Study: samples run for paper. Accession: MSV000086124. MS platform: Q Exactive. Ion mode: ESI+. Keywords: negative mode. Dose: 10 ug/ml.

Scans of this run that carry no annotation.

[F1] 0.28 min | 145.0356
mass 55.935; rel 58
mass 59.941; rel 42
mass 62.930; rel 20
mass 75.936; rel 33
mass 84.960; rel 90
mass 88.969; rel 24
mass 93.947; rel 26
mass 97.008; rel 73
mass 99.960; rel 17
mass 100.077; rel 21
mass 100.968; rel 20
mass 102.971; rel 27
mass 103.956; rel 71
mass 104.009; rel 50
mass 115.955; rel 33
mass 116.962; rel 20
mass 117.970; rel 53
mass 120.981; rel 29
mass 121.967; rel 217
mass 122.020; rel 1000
mass 128.951; rel 142
mass 130.982; rel 93
mass 132.957; rel 62
mass 133.965; rel 45
mass 134.973; rel 37
mass 135.008; rel 16
mass 140.030; rel 49
mass 145.036; rel 27

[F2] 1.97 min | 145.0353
mass 62.930; rel 27
mass 78.997; rel 19
mass 84.960; rel 106
mass 85.964; rel 17
mass 95.017; rel 21
mass 97.008; rel 66
mass 102.971; rel 36
mass 103.956; rel 33
mass 104.009; rel 61
mass 116.997; rel 24
mass 120.981; rel 35
mass 121.967; rel 186
mass 122.020; rel 1000
mass 135.008; rel 29
mass 140.030; rel 45
mass 145.035; rel 13

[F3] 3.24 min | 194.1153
mass 58.066; rel 41
mass 63.951; rel 39
mass 65.911; rel 33
mass 135.044; rel 163
mass 138.974; rel 36
mass 141.971; rel 84
mass 142.978; rel 53
mass 170.974; rel 120
mass 194.116; rel 1000

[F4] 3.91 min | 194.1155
mass 58.066; rel 55
mass 135.044; rel 140
mass 141.971; rel 50
mass 149.060; rel 45
mass 170.973; rel 113
mass 194.116; rel 1000

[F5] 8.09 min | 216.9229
mass 80.948; rel 1000
mass 90.977; rel 271
mass 157.042; rel 12

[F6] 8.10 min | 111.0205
mass 57.936; rel 12
mass 70.066; rel 25
mass 79.000; rel 27
mass 83.061; rel 11
mass 88.005; rel 1000
mass 97.010; rel 672
mass 98.962; rel 20
mass 102.957; rel 13
mass 106.015; rel 24

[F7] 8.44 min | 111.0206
mass 57.936; rel 13
mass 70.066; rel 38
mass 79.000; rel 15
mass 83.061; rel 16
mass 88.005; rel 1000
mass 97.010; rel 532
mass 98.962; rel 17
mass 106.016; rel 23

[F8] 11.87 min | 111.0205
mass 57.936; rel 17
mass 78.999; rel 22
mass 84.946; rel 12
mass 87.005; rel 35
mass 88.005; rel 1000
mass 97.010; rel 577
mass 98.961; rel 26
mass 106.015; rel 33

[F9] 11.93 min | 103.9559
mass 58.066; rel 74
mass 60.958; rel 124
mass 60.987; rel 21
mass 62.930; rel 1000
mass 78.998; rel 130
mass 80.940; rel 11
mass 81.015; rel 52
mass 90.020; rel 28
mass 97.008; rel 541
mass 99.004; rel 16
mass 103.956; rel 36

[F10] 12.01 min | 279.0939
mass 64.978; rel 95
mass 80.948; rel 93
mass 90.978; rel 19
mass 149.023; rel 123
mass 161.936; rel 16
mass 191.954; rel 13
mass 195.090; rel 15
mass 219.057; rel 225
mass 235.869; rel 16
mass 253.880; rel 19
mass 279.093; rel 1000
